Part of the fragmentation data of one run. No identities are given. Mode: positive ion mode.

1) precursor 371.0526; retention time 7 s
59.0582 92
116.9598 46
129.0488 7
129.0560 5
148.8823 9
195.0245 100
232.9682 27
250.9734 16
259.1731 7
268.2490 22
268.9288 11
292.9882 11
294.9851 15
310.9938 13
355.0459 11

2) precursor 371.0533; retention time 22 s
59.0590 16
111.0381 6
116.9604 56
129.0432 5
134.9689 5
195.0239 100
232.9697 11
268.2498 46
268.9423 7
292.9892 5
310.9842 15
317.0371 8
328.9904 41
354.0003 8

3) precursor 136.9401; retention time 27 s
65.0408 2
83.0372 5
95.0840 3
108.0698 6
121.0403 3
122.0840 6
136.9421 100

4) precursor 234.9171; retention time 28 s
136.9399 100
174.8905 3
179.1133 3
217.0161 9
234.9194 22

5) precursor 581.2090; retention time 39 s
116.9704 16
134.9770 5
167.1142 7
167.1540 5
195.0366 100
198.0361 3
297.1264 5
390.9885 5
437.1874 4
437.2037 5
501.3745 5
519.2036 4
581.2083 34

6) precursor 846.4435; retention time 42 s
119.0860 11
281.1386 6
415.2127 100
432.2398 48
846.4449 21

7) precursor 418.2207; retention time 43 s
119.0868 76
120.0882 54
121.0659 4
121.0937 18
122.1001 4
137.0889 7
149.0764 4
383.3005 3
401.2026 3
401.2309 8
418.2234 100

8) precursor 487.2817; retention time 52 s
59.0627 21
73.0796 2
119.0875 1
195.0383 1
232.9827 2
324.9053 1
366.8792 1
427.0125 9
427.2122 1
445.0216 5
469.3234 2
487.2837 100

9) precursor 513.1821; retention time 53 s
110.9762 2
124.9934 2
136.9936 2
167.0024 2
185.0118 3
215.0365 2
217.0500 2
229.0529 4
233.0470 4
247.0617 2
289.0793 4
319.0872 8
379.1121 8
390.9619 3
453.1601 55
471.1700 4
513.1833 100

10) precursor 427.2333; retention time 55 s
59.0647 52
427.2368 100

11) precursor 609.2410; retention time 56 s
116.9690 11
195.0366 100
609.2369 26

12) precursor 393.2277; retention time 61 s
149.0243 100
234.9587 8
272.9329 7
302.1965 5
314.8661 14
332.9392 5
374.9391 15
374.9582 5
376.2553 57
376.2754 27

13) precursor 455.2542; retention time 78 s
59.0627 82
232.9813 5
261.1072 15
334.9290 6
376.8615 6
438.2556 7
455.2561 100

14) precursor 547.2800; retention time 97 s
59.0647 6
71.0851 6
89.0622 8
121.0662 4
133.0839 9
165.0890 13
166.0922 4
177.1180 5
184.0717 17
221.1373 4
248.2090 8
291.2340 6
292.2351 21
315.1818 4
336.2534 5
403.2394 11
404.2315 13
404.2465 8
427.0073 14
529.3721 13
530.3787 100

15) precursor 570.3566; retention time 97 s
89.0595 3
104.1106 3
125.0070 1
133.0855 9
155.1021 2
177.1091 2
184.0730 23
327.1970 4
371.2268 33
510.2131 2
552.3317 9
552.3656 5
553.4205 7
553.4412 4
570.3521 100

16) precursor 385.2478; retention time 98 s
59.0624 100
322.9219 4
385.2507 72

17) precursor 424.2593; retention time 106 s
71.0864 9
89.0631 20
133.0867 54
149.0217 17
155.0093 13
177.1098 8
239.1502 100
297.1727 5
325.2921 8
407.2551 59
407.3388 28
407.3648 22

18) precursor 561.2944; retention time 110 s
59.0620 15
195.0397 2
228.1312 1
283.1894 5
306.2490 3
309.0401 2
404.2450 6
437.2184 2
441.0987 2
498.2666 9
501.1170 3
501.1821 9
501.1985 2
501.2669 2
502.2297 3
518.3205 3
543.3873 2
543.4126 4
544.3893 10
544.4164 3
559.4923 3
561.3021 100

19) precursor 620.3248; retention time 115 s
104.1058 2
162.9437 1
184.0737 2
236.9807 1
321.2086 4
441.1963 1
441.2111 1
445.2082 1
445.2253 1
457.2016 2
475.2236 1
501.2321 3
504.2767 13
540.4438 1
560.2056 3
560.3060 18
560.3484 1
560.3952 1
620.3220 100

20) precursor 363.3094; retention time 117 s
59.0619 7
133.0836 37
177.1361 17
195.0348 11
195.0466 8
195.1245 54
197.1029 18
198.9758 9
242.9522 35
242.9846 63
258.0307 20
286.2190 19
302.0290 22
303.0109 28
303.2115 47
303.2264 100
304.2184 11
321.2188 6
321.2333 28
346.0164 6
346.2672 30
363.3042 100

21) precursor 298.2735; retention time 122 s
83.0901 3
152.9346 4
158.0114 8
196.9188 9
245.2287 2
256.9646 15
263.2398 3
281.2434 9
298.2708 100

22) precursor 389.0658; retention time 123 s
116.9677 28
134.9784 7
195.0360 100
371.0529 23
389.0674 5

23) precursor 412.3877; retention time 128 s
59.0627 49
83.0890 3
100.1133 11
148.8905 5
149.0254 4
150.0314 6
217.0183 18
218.0184 17
218.0823 3
232.9853 100
250.9940 35
293.0022 63
294.0117 4
311.0192 11
352.0386 27
352.0519 10
353.9379 6
395.2263 8
395.2535 3
395.2788 15
395.3925 5
412.3889 83

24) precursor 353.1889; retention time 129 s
59.0629 6
67.0663 4
83.0530 7
95.0877 3
146.8734 6
148.8893 23
195.0333 4
211.0502 4
232.9863 55
293.0049 36
293.9968 2
311.0111 7
311.0234 9
336.2942 14
336.3078 5
353.1869 100

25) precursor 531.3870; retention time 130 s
390.9857 2
531.3892 100

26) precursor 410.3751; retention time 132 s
59.0624 49
69.0722 3
71.0858 3
113.1299 4
115.0773 5
121.0263 3
149.0237 96
167.0327 16
232.9853 3
261.1544 11
279.1570 9
279.1719 3
352.0394 3
393.2298 33
393.3218 12
410.3734 100

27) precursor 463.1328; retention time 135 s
149.0414 5
223.0627 28
267.0031 14
281.0561 100
296.8708 14
297.0872 4
297.1006 11
320.8980 11
342.0099 8
342.0247 7
342.8992 12
355.0744 12
371.1002 42
380.9496 8
380.9674 14
381.0103 16
400.9338 8
430.1114 4

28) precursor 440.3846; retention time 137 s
89.0595 14
133.0823 2
135.0891 7
149.0240 5
240.1456 21
240.1595 12
241.1551 34
259.9275 3
279.2341 10
363.1398 11
423.3560 32
423.3784 4
440.3785 100

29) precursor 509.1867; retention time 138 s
59.0622 5
141.0674 1
184.0742 2
223.0526 9
321.0174 4
453.1266 13
509.1834 100

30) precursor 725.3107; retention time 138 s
116.9668 10
195.0365 100
725.3027 72

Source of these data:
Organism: Homo sapiens
Study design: Fasted plasma from bipolar disorder patients and healthy controls was profiled by lipidomics after a 7-day diet journaling period. The aim is to find differences in lipid concentrations between bipolar and control subjects while correcting for diet, age, gender and medication.
Method: positive mode QTOF
Material: fasted plasma
Clinical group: bipolar disorder (type I)
Project: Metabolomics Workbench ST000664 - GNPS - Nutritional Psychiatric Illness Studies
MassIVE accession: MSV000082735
